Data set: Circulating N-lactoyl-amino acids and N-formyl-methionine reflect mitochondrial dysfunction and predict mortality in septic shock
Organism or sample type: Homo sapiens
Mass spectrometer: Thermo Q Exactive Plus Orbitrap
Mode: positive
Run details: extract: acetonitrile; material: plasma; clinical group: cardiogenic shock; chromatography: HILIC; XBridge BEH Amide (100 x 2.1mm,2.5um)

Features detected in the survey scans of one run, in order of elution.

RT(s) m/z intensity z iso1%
497 492.114 1.0e5 - -
497 116.067 6.5e4 - -
497 130.159 5.2e4 - -
497 82.065 5.1e4 - -
500 114.091 4.8e5 - -
500 536.078 8.1e4 - -
500 297.041 6.0e4 - -
501 122.081 6.8e5 - -
501 116.066 6.8e4 - -
501 126.091 5.3e4 - -
505 185.128 5.3e4 - -
513 168.946 5.7e4 - -
514 130.123 5.4e4 - -
514 176.141 4.7e4 - -
522 114.091 4.6e5 - -
528 298.187 4.1e5 1 14
534 509.933 5.7e4 - -
534 325.160 4.8e4 - -
535 348.014 6.5e4 - -
536 89.035 8.7e4 - -
538 712.993 6.5e4 1 38
540 122.081 9.7e5 - -
540 367.991 8.9e5 - -
540 389.973 4.5e5 1 12
540 344.014 1.8e5 - -
540 302.019 1.4e5 - -
540 383.965 1.2e5 - -
540 405.947 1.0e5 - -
540 471.976 7.2e4 - -
541 159.149 4.5e5 1 9
541 465.968 1.5e5 - -
541 487.950 1.2e5 1 18
541 324.001 8.6e4 - -
544 734.975 5.6e4 - -
545 331.054 1.8e5 - -
545 368.994 1.0e5 - -
545 363.036 5.5e4 - -
548 365.996 6.3e4 - -
548 236.096 5.5e4 - -
552 156.077 9.2e5 - -
552 443.986 1.1e5 - -
558 214.032 8.6e4 - -
567 142.948 5.1e5 - -
570 315.070 5.2e4 - -
573 156.077 7.6e5 - -
583 346.019 4.8e4 - -
588 142.948 5.8e5 - -
597 128.953 7.6e5 - -
597 156.077 6.5e5 - -
597 74.096 3.8e5 - -
604 315.070 4.9e4 - -
629 128.953 7.7e5 - -
629 242.907 7.2e4 - -
632 236.899 5.1e4 - -
633 339.038 1.0e5 - -
633 361.019 5.2e4 - -
645 156.077 4.5e5 - -
663 156.077 4.5e5 - -
663 220.925 2.6e5 - -
663 158.922 7.3e4 - -
665 142.948 6.4e5 - -
673 156.077 4.2e5 - -
674 262.907 9.2e4 - -
677 128.953 6.0e5 - -
677 116.071 5.9e5 - -
683 128.953 5.6e5 - -
683 156.077 3.8e5 - -
686 132.077 6.5e4 - -
687 300.892 6.9e4 - -
699 132.077 5.5e4 - -
700 88.076 7.9e5 - -
710 128.954 4.5e5 - -
710 114.066 1.5e5 - -
710 132.077 4.7e4 - -
722 156.077 3.1e5 - -
722 114.066 1.5e5 - -
727 188.176 8.0e4 - -
728 156.077 2.9e5 - -
728 114.066 1.5e5 - -
730 368.999 8.2e4 - -
745 347.017 2.0e5 - -
756 88.076 8.6e5 - -
757 215.016 2.1e5 - -
757 276.921 4.9e4 - -
773 114.066 1.4e5 - -
777 114.066 1.4e5 - -
785 114.066 1.3e5 - -
790 278.954 5.2e4 - -
792 203.052 9.4e4 - -
794 114.066 1.3e5 - -
806 137.132 4.8e4 - -
810 124.039 1.2e5 1 11
810 127.075 4.7e4 - -
811 214.089 2.6e5 - -
811 144.066 6.1e4 - -
813 88.076 9.2e5 - -
813 198.943 1.5e5 - -
813 136.076 1.0e5 - -
813 126.055 9.7e4 - -
817 176.961 1.6e5 - -
818 74.060 2.4e5 - -
818 132.066 8.3e4 - -
818 290.905 7.5e4 - -
819 114.066 1.4e5 - -
820 85.040 5.7e4 - -
826 153.979 5.1e4 - -
827 98.975 5.2e4 - -
832 114.066 1.3e5 - -
834 224.965 7.7e4 - -
834 180.087 5.6e4 - -
835 88.076 9.4e5 - -
835 155.974 7.5e5 - -
835 173.985 2.5e5 - -
835 197.001 2.4e5 1 6
835 90.091 1.8e5 - -
835 103.050 5.4e4 - -
835 196.951 5.3e4 - -
836 161.024 2.1e5 - -
838 108.044 6.4e4 - -
838 95.086 5.5e4 - -
838 79.021 5.2e4 - -
840 209.990 7.4e4 - -
840 106.068 5.4e4 - -
842 208.991 7.9e5 - -
842 84.044 5.2e5 1 6
842 104.071 3.1e5 - -
842 254.975 2.6e5 - -
842 135.080 1.9e5 - -
842 119.086 1.8e5 - -
842 159.113 1.3e5 - -
842 263.056 1.3e5 - -
842 274.932 1.1e5 - -
842 240.998 7.0e4 - -
842 118.050 6.2e4 - -
842 168.998 5.3e4 - -
842 501.198 5.1e4 - -
842 76.039 5.0e4 - -
842 113.060 4.8e4 - -
843 90.055 1.2e5 - -
844 88.039 8.1e4 - -
844 81.070 5.2e4 - -
844 316.979 4.8e4 - -
845 239.001 1.0e6 - -
845 195.088 1.0e5 - -
845 199.009 9.8e4 - -
845 174.972 7.5e4 - -
845 263.038 6.3e4 - -
845 210.988 5.4e4 - -
847 88.058 2.3e5 - -
847 100.039 1.1e5 - -
847 122.060 1.1e5 - -
847 240.000 9.2e4 1 21
847 317.172 6.3e4 - -
849 191.073 1.7e5 1 10
849 295.190 1.0e5 - -
849 250.988 6.0e4 - -
851 315.080 8.2e5 1 13
851 75.055 5.1e5 - -
851 229.050 3.2e5 1 7
851 231.066 2.6e5 1 7
851 337.142 1.9e5 1 15
851 318.939 1.8e5 - -
851 189.058 1.7e5 - -
851 313.983 1.5e5 1 17
851 131.118 1.4e5 - -
851 430.161 1.0e5 1 22
851 165.021 8.8e4 - -
851 155.070 7.6e4 - -
851 382.200 7.4e4 - -
851 259.061 7.1e4 - -
851 364.142 7.0e4 - -
851 261.076 5.8e4 - -
851 409.200 5.8e4 - -
851 167.037 5.4e4 - -
851 334.137 5.2e4 - -
851 158.081 5.0e4 - -
852 194.118 3.4e5 1 11
852 134.118 9.4e4 - -
852 338.163 5.5e4 - -
853 185.081 5.6e4 - -
853 299.258 4.9e4 - -
855 172.133 1.1e5 - -
855 217.107 1.0e5 - -
855 172.097 7.0e4 - -
855 108.056 5.5e4 - -
856 122.081 1.1e6 - -
856 122.071 1.5e5 - -
856 109.101 6.5e4 - -
856 288.004 5.2e4 - -
856 223.063 5.0e4 - -
857 276.196 9.3e5 1 17
857 120.056 1.9e5 - -
857 339.264 1.7e5 1 20
857 329.005 1.2e5 - -
857 327.008 1.1e5 - -
857 316.188 1.1e5 - -
857 136.062 1.0e5 - -
857 174.077 6.7e4 - -
857 200.165 6.5e4 - -
859 228.196 2.2e5 1 16
859 128.107 1.0e5 - -
859 214.180 7.1e4 - -
859 137.071 7.0e4 - -
859 399.250 6.7e4 - -
859 143.118 6.3e4 - -
859 199.169 5.6e4 - -
859 173.082 5.4e4 - -
859 149.082 5.2e4 - -
859 294.206 5.1e4 - -
859 158.154 5.0e4 - -
860 279.159 1.6e5 1 16
860 134.071 1.0e5 - -
860 415.211 1.0e5 1 23
860 432.238 6.9e4 1 28
861 149.023 3.9e5 1 9
861 313.143 3.5e5 1 21
861 91.054 1.6e5 1 9
861 205.086 1.2e5 1 12
861 262.238 9.4e4 - -
861 288.253 9.4e4 - -
861 358.201 6.2e4 - -
861 228.232 4.7e4 - -
862 290.269 6.0e5 1 17
864 256.263 7.6e4 - -
864 282.279 6.8e4 - -
864 318.300 5.7e4 - -
865 782.569 6.3e4 1 49
866 125.107 1.1e5 - -
870 122.096 6.9e5 1 10
870 142.123 1.1e5 - -
870 144.927 1.1e5 - -
870 353.027 9.1e4 - -
870 258.279 8.3e4 1 19
870 278.903 5.5e4 - -
872 331.045 2.3e5 1 13
872 281.048 1.7e5 - -
872 339.038 1.1e5 - -
872 188.176 6.3e4 - -
872 375.098 4.8e4 - -
873 274.274 8.2e4 - -
874 246.243 1.5e5 1 17
877 317.056 2.7e5 1 11
877 139.123 7.2e4 - -
881 346.310 8.6e4 1 21
882 304.300 1.5e5 1 23
882 348.326 8.6e4 - -
885 230.248 3.2e5 1 14
885 396.916 8.6e4 - -
889 202.216 1.1e5 - -
889 315.067 8.0e4 1 18
890 391.960 7.8e4 1 21
890 408.180 5.5e4 - -
891 359.124 2.4e5 1 15
891 224.095 1.1e5 - -
891 386.124 9.6e4 1 16
891 289.071 9.3e4 - -
891 288.087 7.5e4 - -
891 330.098 6.1e4 - -
891 275.094 5.8e4 - -
891 310.131 5.1e4 - -
893 266.105 7.3e4 - -
893 360.985 6.9e4 - -
897 191.154 1.3e5 - -
897 400.887 6.1e4 1 24
898 165.139 6.9e4 - -
899 146.980 8.6e4 - -
900 177.139 1.8e5 1 12
902 137.107 2.4e5 1 8
902 322.910 8.1e4 1 17
902 89.079 6.2e4 - -
902 265.116 5.3e4 - -
903 74.096 5.5e5 1 6
903 120.081 2.4e5 1 8
916 114.091 4.8e5 - -
916 144.982 1.9e5 - -
918 700.627 7.2e4 1 50
922 132.077 5.2e4 - -
923 80.948 6.4e4 - -
924 114.091 5.6e5 1 6
924 782.569 2.0e5 1 47
924 760.584 8.2e4 1 39
924 810.600 7.6e4 1 53
924 230.140 6.1e4 - -
926 758.569 1.3e5 1 48
926 806.569 5.5e4 1 57
926 876.800 5.1e4 1 62
928 99.068 3.8e5 - -
